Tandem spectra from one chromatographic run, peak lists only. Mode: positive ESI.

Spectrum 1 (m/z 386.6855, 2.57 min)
strong (>30%): 136.0749 227.1142 244.1407
medium (5-30%): 70.0648 112.0873 115.0870 119.0487 123.0424 129.1032 137.0758 147.0433 157.0941 165.0559 182.0838 185.0938 209.1027 228.1158 275.1469 379.2105 380.2136
weak (<5%): 107.0485 138.0642 167.0804 197.1068 201.1307 202.1202 233.1293 245.1415

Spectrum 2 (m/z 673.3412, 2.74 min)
strong (>30%): 244.1289 314.1341
medium (5-30%): 147.0762 157.0971 185.0917 227.1028 233.1280 245.1327 261.1240 315.1378 385.2099 407.1934 413.2031 414.2061 504.2463 505.2465 526.2856 673.3398
weak (<5%): 70.0654 143.1173 171.1142 234.1303 268.1652 286.1417 296.1234 326.1696 386.2132 498.2917

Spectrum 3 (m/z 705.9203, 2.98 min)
strong (>30%): 173.1284 226.1183 372.2251 705.9214
medium (5-30%): 70.0660 129.1011 147.1121 149.0598 197.1285 198.1253 201.1239 216.0992 216.1342 257.1615 258.1451 275.1715 288.1542 303.1297 337.1877 354.2135 373.2292 398.2021 503.2512 568.3444 605.8633 606.3600 631.3416 681.4310

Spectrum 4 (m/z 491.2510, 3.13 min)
strong (>30%): 199.1086 227.1019 263.1403
medium (5-30%): 70.0664 72.0799 102.0566 110.0718 129.1033 136.0747 164.0729 166.0858 173.1295 187.1069 200.1087 201.1214 227.0668 233.1292 264.1407 265.1553 278.1550 326.1732 491.2508

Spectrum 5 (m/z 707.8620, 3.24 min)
strong (>30%): 213.1230 298.1770 397.2450 496.3137
medium (5-30%): 136.0767 169.1330 171.1110 197.1292 199.1081 214.1497 233.1273 261.1254 280.1658 296.1979 299.1813 312.1927 369.2472 395.2668 398.2466 468.3163 469.3225 478.3060 479.3040 497.3132 622.8081 623.3091 660.8419 661.3558

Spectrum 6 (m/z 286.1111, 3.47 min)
strong (>30%): 163.0742 164.0825 197.0626
medium (5-30%): 107.0485 123.0421 130.9994 135.0804 136.0876 139.0202 149.0594 151.0562 155.0166 165.0876 169.0663 179.0511 198.0668
weak (<5%): 121.0664 124.0479 140.9989 145.0652 149.0090 151.0075 155.0508 157.0278 167.0213 182.0251 199.0619

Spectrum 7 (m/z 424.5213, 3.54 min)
strong (>30%): 180.1018
medium (5-30%): 124.0766 181.1044 303.1693
weak (<5%): 70.0661 84.0813 120.0788 125.0751 169.1296 304.1743 417.1538 422.9987

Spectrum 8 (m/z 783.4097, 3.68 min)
strong (>30%): 244.1282
medium (5-30%): 136.0744 147.0759 217.1328 235.1443 245.1293 263.1388 360.1935 474.2827 530.2874 530.7838 652.3438 652.8478 653.3456 781.3835 781.8922
weak (<5%): 70.0636 155.0795 183.1490 218.1357 357.2143 531.2825 558.3015 604.3235 616.3301 653.8389 692.2943 696.3580

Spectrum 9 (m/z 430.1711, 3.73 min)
strong (>30%): 120.0804 299.1233
medium (5-30%): 103.0551 130.0481 171.0746 241.0936 243.0909 250.1068 264.1005 268.1033 276.1198 277.1096 290.1199 298.1145 300.1240 312.1093 316.1395 321.1165 348.1228 349.6520 350.1498 356.0894 357.1423 372.6564 377.1556 397.1580 428.2325 430.1740

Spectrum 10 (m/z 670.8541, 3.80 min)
strong (>30%): 173.1286 201.1225 270.1198 300.1913 634.3286
medium (5-30%): 110.0709 136.0748 155.0824 174.1313 202.1259 217.1333 233.1272 235.1429 245.1282 252.1333 261.1251 271.1221 301.1972 337.2256 348.2054 365.2144 439.7281 474.2821 480.2580 502.2803 521.2578 537.2759 635.3323

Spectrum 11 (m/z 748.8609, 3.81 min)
strong (>30%): 263.1388
medium (5-30%): 166.0856 167.0825 185.0912 196.0609 209.0925 213.0883 217.1336 226.1564 245.1272 259.0736 264.1424 277.0858 326.1726 374.1663 392.1795 633.3372 714.3807 715.3881
weak (<5%): 120.0803 178.0500 181.0964 227.1583 389.2166 470.2742 489.2347 588.2910 634.3379

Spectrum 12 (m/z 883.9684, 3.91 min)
strong (>30%): 201.1238 244.1295 300.1914
medium (5-30%): 136.0763 147.0754 173.1278 217.1351 235.1430 245.1316 255.1686 301.1968 435.2571 463.2566 530.2845 530.7758 652.3452 652.8441 653.3435 733.8795 734.3766 816.4329 883.9692
weak (<5%): 202.1260 229.1550 263.1387 408.1912 502.2789 695.3528

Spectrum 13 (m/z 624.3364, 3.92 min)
strong (>30%): 622.0294
medium (5-30%): 540.0067
weak (<5%): 331.9535 393.9703 413.9763 415.9734 455.9874 475.9917 477.9891 541.0084 558.0167

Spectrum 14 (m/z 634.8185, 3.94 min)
strong (>30%): 279.1340 536.2349
medium (5-30%): 70.0653 136.0723 228.1381 229.0905 233.1279 243.1100 261.1257 280.1345 340.1281 357.1491 359.1998 390.1764 470.2340 520.2698 537.2425 538.2405 572.2888 617.3052
weak (<5%): 120.0790 132.0800 182.0874 328.1335 504.2110 554.2459 583.2389 600.2751

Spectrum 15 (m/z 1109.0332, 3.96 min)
strong (>30%): 212.1021 415.2352 950.9590 951.4614 1109.0322
medium (5-30%): 183.1496 184.1078 205.0971 211.1440 309.1541 316.1506 318.1819 413.2046 416.2375 422.2405 527.2479 546.2751 624.2995 737.3859 845.4071 845.9125 846.4120 951.9636 952.4603 1006.4899 1007.5007 1007.9999
weak (<5%): 417.2421

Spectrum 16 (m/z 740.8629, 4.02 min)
strong (>30%): 263.1392
medium (5-30%): 70.0650 166.0856 167.0827 185.0920 209.0913 217.1334 226.1550 233.0953 245.1284 261.0900 264.1420 326.1711 389.2184 610.8202 611.3223 633.3392 714.3825 715.3837
weak (<5%): 120.0808 129.1020 181.0968 218.1364 227.1581 374.1713 392.1826 470.2773 588.3026

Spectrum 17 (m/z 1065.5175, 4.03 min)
strong (>30%): 212.1026 415.2342 950.9602 951.4613 951.9649 1065.5166
medium (5-30%): 183.1486 201.1230 211.1446 217.1340 229.1199 261.0897 309.1556 318.1809 394.2440 416.2361 422.2397 440.2130 479.2609 546.2754 845.4145 845.9086 846.4080 848.9225 942.4435 952.4593 1063.5188 1064.0081

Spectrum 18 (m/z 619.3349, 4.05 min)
strong (>30%): 120.0803 219.1493 227.1017 247.1440 540.0073
medium (5-30%): 121.0828 141.1013 169.0962 199.1086 204.1330 217.1332 220.1512 245.1287 248.1466 318.1793 326.1715 338.6885 351.2032 393.9718 445.2447 450.2725 455.9873 460.7487 473.2404 475.9941 477.9886 496.2670 558.0157

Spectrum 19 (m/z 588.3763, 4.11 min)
strong (>30%): 343.1660
medium (5-30%): 183.1494 211.1445 217.1330 245.1283 344.1702 358.2116 466.2345
weak (<5%): 86.0962 120.0807 199.1795 218.1353 227.1759 231.1694 246.1327 324.2263 345.1768 359.2160 441.3071 443.3023 467.2437 468.2446 471.2968 588.3770

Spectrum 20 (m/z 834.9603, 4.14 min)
strong (>30%): 136.0750 181.0978 229.1549 292.1304 421.1730 834.9621
medium (5-30%): 86.0970 169.1321 182.1016 197.1291 230.1557 247.1091 258.1122 264.1343 275.1052 280.1690 293.1346 308.1635 422.1768 510.8031 617.2941 624.8801 625.3817 686.3969 689.4017 730.3813 753.9308 787.4067

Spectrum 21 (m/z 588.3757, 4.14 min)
strong (>30%): 343.1658 344.1730
medium (5-30%): 466.2337 468.2492 469.2578
weak (<5%): 345.1764 467.2418

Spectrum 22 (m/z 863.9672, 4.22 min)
strong (>30%): 244.1286
medium (5-30%): 147.0748 201.1222 245.1331 281.1223 300.1926 365.2173 412.2173 609.3426 655.3481
weak (<5%): 136.0754 173.1276 183.1483 226.1187 227.1001 299.1310 301.1970 337.2218 366.2178 394.2048 408.1867 463.2499 560.2997 610.3347 656.3453 663.3471 748.4285 776.4271

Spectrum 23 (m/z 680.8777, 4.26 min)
strong (>30%): 229.1548
medium (5-30%): 110.0714 171.0753 189.0874 217.0811 230.1585 251.1502 365.1924 494.2347 559.2339
weak (<5%): 70.0647 72.0799 145.0971 183.1490 211.1438 223.1546 231.1604 316.1501 343.1578 364.2370 405.1920 439.2897 445.1962 461.2897 466.2408 593.2991 607.3211 672.3187

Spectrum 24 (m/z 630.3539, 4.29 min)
strong (>30%): 229.1549
medium (5-30%): 70.0651 110.0710 183.1497 187.1075 215.1022 230.1586 344.1447 458.1869 571.2710 607.3193
weak (<5%): 127.0856 223.1529 224.1562 244.0916 251.1500 345.1515 364.2396 365.1949 376.1993 433.2899 459.1610 459.1970 466.2389 478.2797 494.2372 543.2736 572.2699

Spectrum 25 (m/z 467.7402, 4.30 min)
strong (>30%): 120.0795 345.1435
medium (5-30%): 121.0846 171.0763 183.1494 211.1434 219.0802 228.1714 247.0760 339.2018 344.1303 346.1481 410.2404
weak (<5%): 70.0643 86.0957 104.0528 126.0555 132.0998 153.0652 155.0840 159.0616 172.0817 191.1207 200.1023 233.1661 327.1397 340.2087 341.2009

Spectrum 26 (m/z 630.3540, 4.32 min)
strong (>30%): 187.1080 229.1545
medium (5-30%): 70.0642 110.0694 129.1042 183.1458 215.1029 223.1551 230.1565 244.0945 251.1488 344.1427 365.1981 458.1918 494.2317 571.2651 607.3268
weak (<5%): 86.0960 132.0999 231.1685 441.1567 459.1869 489.2902 572.2791

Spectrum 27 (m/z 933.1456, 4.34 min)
strong (>30%): 323.1715 392.1918 410.2024 491.2628 640.3658 641.3705
medium (5-30%): 120.0799 159.1127 187.1074 212.1403 226.1201 245.1192 295.1396 296.1615 339.2069 367.2317 382.2102 393.1995 394.2101 395.2279 509.2709 526.2661 543.3178 637.2892 673.3381 742.3663 742.8712 890.4431

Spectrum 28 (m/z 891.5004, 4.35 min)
strong (>30%): 136.0744 181.0970 292.1285 342.2411 421.1730 891.5029
medium (5-30%): 169.1339 183.1481 197.1280 211.1437 258.1088 264.1362 275.1027 293.1337 310.2120 326.1703 343.2429 422.1771 518.2226 617.2887 640.3788 681.4213 681.9193 682.4250 730.3760 731.3780 745.9396 746.4384

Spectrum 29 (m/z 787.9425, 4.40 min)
strong (>30%): 187.1441 229.1544
medium (5-30%): 188.1471 215.1390 230.1576 316.1854 431.2158 787.9453
weak (<5%): 110.0706 183.1493 216.1414 217.0803 251.1504 316.1552 413.2018 439.2922 461.2899 478.2788 494.2373 502.2838 512.2719 530.2849 552.3761 607.3173 672.3188 689.4329 708.3350 778.9396

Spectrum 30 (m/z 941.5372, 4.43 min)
strong (>30%): 136.0749 292.1294 421.1720 941.5361
medium (5-30%): 169.1326 181.0967 183.1486 197.1286 211.1444 231.1700 258.1082 275.1022 293.1319 310.2121 324.2281 422.1741 441.3070 615.8715 617.2927 730.3768 730.9532 731.4547 795.4733 825.9536 826.4545 826.9563 882.4952 882.9966

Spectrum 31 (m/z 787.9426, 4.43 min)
strong (>30%): 187.1440 229.1545
medium (5-30%): 188.1467 215.1382 230.1575 431.2142 607.3185 787.9429
weak (<5%): 70.0641 86.0952 110.0710 183.1503 216.1422 217.0817 251.1495 316.1511 316.1884 342.2378 365.1927 413.2022 439.2908 461.2899 494.2359 502.2876 512.2686 608.3212 672.3157 689.4330

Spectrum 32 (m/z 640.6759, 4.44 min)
strong (>30%): 136.0749 181.0967
medium (5-30%): 70.0653 91.0528 137.0772 147.0432 169.1327 202.0855 230.1136 275.1064 292.1292
weak (<5%): 86.0984 119.0459 197.1277 258.0764 258.1109 264.1344 293.1325 421.1801 493.5743 525.9272 580.3011 595.3207 595.8256 620.8414

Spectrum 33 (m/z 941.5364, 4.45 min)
strong (>30%): 136.0748 181.0966 292.1292 421.1718 941.5356
medium (5-30%): 169.1330 183.1495 197.1284 211.1441 231.1697 258.1074 264.1338 275.1026 293.1318 310.2130 324.2288 422.1747 441.3068 615.8721 616.3732 617.2939 730.3763 730.9519 731.4537 825.9533 826.4547 882.4949 882.9952

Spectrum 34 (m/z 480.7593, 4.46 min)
strong (>30%): 136.0763 478.3173
medium (5-30%): 86.0965 137.0766 147.0427 155.0824 169.1309 181.0966 201.1637 227.1099 275.1056 292.1290 299.1389 353.1609 359.1626 360.1613 388.6938 402.1995 429.2168 436.7193 457.7315 458.2332 460.3029 471.7347 479.2570

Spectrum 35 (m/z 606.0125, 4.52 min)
strong (>30%): 180.1010 303.1693
medium (5-30%): 110.0691 181.0995 182.0796 191.1152 243.1137 484.2451 595.3264
weak (<5%): 187.1445 317.1469 332.1988

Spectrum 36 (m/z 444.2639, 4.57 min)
strong (>30%): 371.2576
medium (5-30%): 147.1155 161.1303 197.1298 213.1643 254.2023 261.1554 353.2421 372.2607 417.2323

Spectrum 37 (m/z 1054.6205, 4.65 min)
strong (>30%): 647.3394 1054.6211
medium (5-30%): 136.0751 199.1801 211.1441 227.1749 231.1693 258.1082 292.1293 324.2288 390.2387 405.2139 407.2650 421.1715 441.3076 518.2977 519.2974 534.2559 619.3444 648.3432 730.9522 843.4617 939.0372 939.5370 940.0422 956.5449 995.5779 996.0805

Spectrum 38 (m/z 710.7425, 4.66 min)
strong (>30%): 86.0960 136.0747 199.1800 227.1749 231.1708
medium (5-30%): 169.1343 181.0967 183.1487 200.1851 211.1456 228.1770 258.1089 264.1349 292.1287 390.2372 405.2191 421.1730 692.9145

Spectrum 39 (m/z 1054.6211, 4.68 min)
strong (>30%): 227.1753 292.1294 421.1722 441.3080 647.3400 1054.6212
medium (5-30%): 136.0750 181.0971 199.1802 211.1441 231.1700 258.1078 324.2277 390.2394 405.2140 407.2650 518.2974 519.2977 534.2567 619.3461 648.3424 730.9525 843.4611 939.0374 939.5401 956.5453 995.5795 996.0823

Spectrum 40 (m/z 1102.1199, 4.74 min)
strong (>30%): 227.1017 326.1703 475.2230 583.3222 1057.5377
medium (5-30%): 199.1060 338.1286 340.1687 342.1823 427.2745 455.2706 472.2911 476.2244 477.2251 537.3043 555.3340 584.3287 603.2840 638.3469 751.4385 752.4393 809.4218 828.4625 908.4963 1046.6290 1047.6279 1058.5437 1059.5524

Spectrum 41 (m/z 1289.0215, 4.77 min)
strong (>30%): 227.1028 326.1708 475.2222 583.3233
medium (5-30%): 199.1064 245.1271 249.1267 263.1379 298.1768 327.1752 342.1786 409.2411 455.2645 476.2268 477.2235 555.3293 584.3241 603.2800 638.3517 682.3925 887.9654 888.4684 888.9702 1032.6154 1033.6172 1057.5388 1058.5449
weak (<5%): 1059.5424

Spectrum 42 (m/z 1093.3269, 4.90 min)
strong (>30%): 323.1707 392.1926 491.2598 640.3666 641.3690
medium (5-30%): 120.0801 159.1119 187.1062 187.1433 212.1389 215.1387 231.1709 295.1396 295.1753 296.1575 324.1734 393.1943 395.2302 410.2044 411.2031 463.2696 492.2611 509.2707 526.2734 543.3118 642.3735 673.3412 787.4329

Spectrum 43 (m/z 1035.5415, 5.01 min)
strong (>30%): 392.1925 410.2037 491.2640 640.3655
medium (5-30%): 120.0813 187.1076 212.1379 226.1182 231.1718 278.1488 295.1401 295.1775 296.1594 318.1973 323.1738 377.2138 393.1926 394.2046 395.2277 492.2675 526.2676 543.3137 641.3675 645.3451 673.3315 787.4369 922.4562 943.1584

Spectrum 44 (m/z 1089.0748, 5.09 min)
strong (>30%): 187.1445 323.1721 392.1931 491.2613 640.3669 641.3702
medium (5-30%): 120.0807 187.1076 212.1380 215.1395 226.1172 231.1712 295.1395 295.1767 313.1514 324.1732 382.2085 393.1925 395.2276 410.2022 411.2092 481.2765 492.2675 509.2736 526.2708 543.3141 642.3679 787.4332

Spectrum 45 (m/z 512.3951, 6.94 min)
strong (>30%): 255.2318 312.2903
medium (5-30%): 102.0905 123.1170 256.2369 313.2924 338.3051 512.3962
weak (<5%): 81.0716 95.0851 124.1203 272.2603 314.2947 339.2942 394.3692 433.2725 449.2386 450.2304 451.2715 467.2463

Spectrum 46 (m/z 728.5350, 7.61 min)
strong (>30%): 377.2664
medium (5-30%): 317.2069 337.2059 374.2561 374.7589 375.2641 378.2710

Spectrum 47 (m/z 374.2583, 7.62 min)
strong (>30%): 337.2056
medium (5-30%): 131.0022 149.0114 167.0223 197.1185 206.1248 263.2353 319.1941 338.2089 355.2143
weak (<5%): 67.0562 81.0702 95.0846 109.1001 112.0291 112.9899 123.1200 133.1013 137.1376 147.1148 223.0492 243.1409 245.2292 320.1997 337.1348 339.2126 341.2076 356.2194

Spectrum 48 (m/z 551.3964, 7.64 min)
strong (>30%): 337.2055 374.2586 374.7603
medium (5-30%): 131.0010 149.0114 167.0227 197.1199 206.1242 243.1431 263.2369 319.1955 337.2733 338.2091 355.2156 375.2608 393.2322
weak (<5%): 95.0846 109.1008 112.0278 123.1156 147.1157 223.0479 320.1996 339.2126 356.2208 375.7634 394.2326 394.7739

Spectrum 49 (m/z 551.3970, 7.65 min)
strong (>30%): 197.1196 206.1244 337.2052 374.2582 374.7600
medium (5-30%): 131.0007 149.0118 167.0224 243.1428 263.2367 319.1943 337.2755 338.2090 355.2158 375.2606 393.2312
weak (<5%): 81.0699 95.0848 109.1008 112.0278 123.1166 223.0478 245.2281 264.2423 320.1981 339.2100 356.2184 375.7631

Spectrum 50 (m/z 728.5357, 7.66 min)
strong (>30%): 374.2586 374.7603 377.2670
medium (5-30%): 197.1196 206.1249 243.1428 337.2052 375.2614 378.2705
weak (<5%): 149.0120 263.2375 319.1946 337.2738 338.2090 355.2159 375.7627 376.2559 379.2727 393.2319

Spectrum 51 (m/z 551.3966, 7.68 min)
strong (>30%): 149.0123 197.1201 206.1250 337.2062 374.2597 374.7598
medium (5-30%): 95.0840 109.1025 123.1153 131.0005 137.1309 167.0214 243.1431 245.2252 263.2364 264.2404 319.1930 320.1982 337.2729 338.2069 355.2195 375.2617 375.7658 376.2574 393.2320
weak (<5%): 163.1440 215.1245 223.0484

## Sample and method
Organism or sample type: Mus musculus
Instrument: impact
Method: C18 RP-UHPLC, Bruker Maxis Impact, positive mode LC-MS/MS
